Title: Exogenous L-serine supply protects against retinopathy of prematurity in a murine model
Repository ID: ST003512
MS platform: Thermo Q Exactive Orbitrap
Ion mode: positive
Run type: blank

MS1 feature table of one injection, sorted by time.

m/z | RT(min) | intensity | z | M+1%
680.4794 | 5.01 | 6.2e3 | - | -
179.1061 | 5.01 | 5.9e3 | - | -
105.9536 | 5.03 | 5.4e4 | - | -
297.1412 | 5.03 | 9.9e3 | - | -
78.3378 | 5.03 | 5.9e3 | - | -
170.0919 | 5.06 | 5.7e4 | - | -
99.0669 | 5.06 | 5.5e4 | - | -
149.0818 | 5.06 | 5.0e4 | - | -
179.0922 | 5.06 | 4.9e4 | - | -
163.0974 | 5.06 | 4.7e4 | - | -
101.0348 | 5.06 | 4.5e4 | - | -
124.0505 | 5.06 | 4.5e4 | - | -
115.0503 | 5.06 | 4.3e4 | - | -
131.0813 | 5.06 | 4.3e4 | - | -
165.0766 | 5.06 | 3.9e4 | - | -
129.0657 | 5.06 | 3.8e4 | - | -
96.0560 | 5.06 | 3.8e4 | - | -
139.0612 | 5.06 | 3.7e4 | - | -
139.0975 | 5.06 | 3.7e4 | - | -
116.0819 | 5.06 | 3.3e4 | - | -
126.1025 | 5.06 | 3.0e4 | - | -
100.0396 | 5.06 | 2.9e4 | - | -
138.1023 | 5.06 | 2.9e4 | - | -
150.0659 | 5.06 | 2.8e4 | - | -
172.0712 | 5.06 | 2.7e4 | - | -
164.0926 | 5.06 | 2.5e4 | - | -
103.0868 | 5.06 | 2.3e4 | - | -
133.0618 | 5.06 | 2.1e4 | - | -
72.0450 | 5.06 | 1.8e4 | - | -
71.0610 | 5.06 | 8.3e3 | - | -
130.0498 | 5.08 | 6.9e3 | - | -
350.0742 | 5.08 | 6.5e3 | - | -
265.0026 | 5.10 | 9.1e3 | - | -
283.0111 | 5.10 | 6.5e3 | - | -
429.0109 | 5.12 | 7.0e3 | - | -
221.7318 | 5.12 | 6.1e3 | - | -
200.1832 | 5.14 | 6.6e3 | - | -
388.3413 | 5.14 | 6.3e3 | - | -
145.0142 | 5.17 | 3.0e4 | - | -
191.0728 | 5.17 | 1.2e4 | - | -
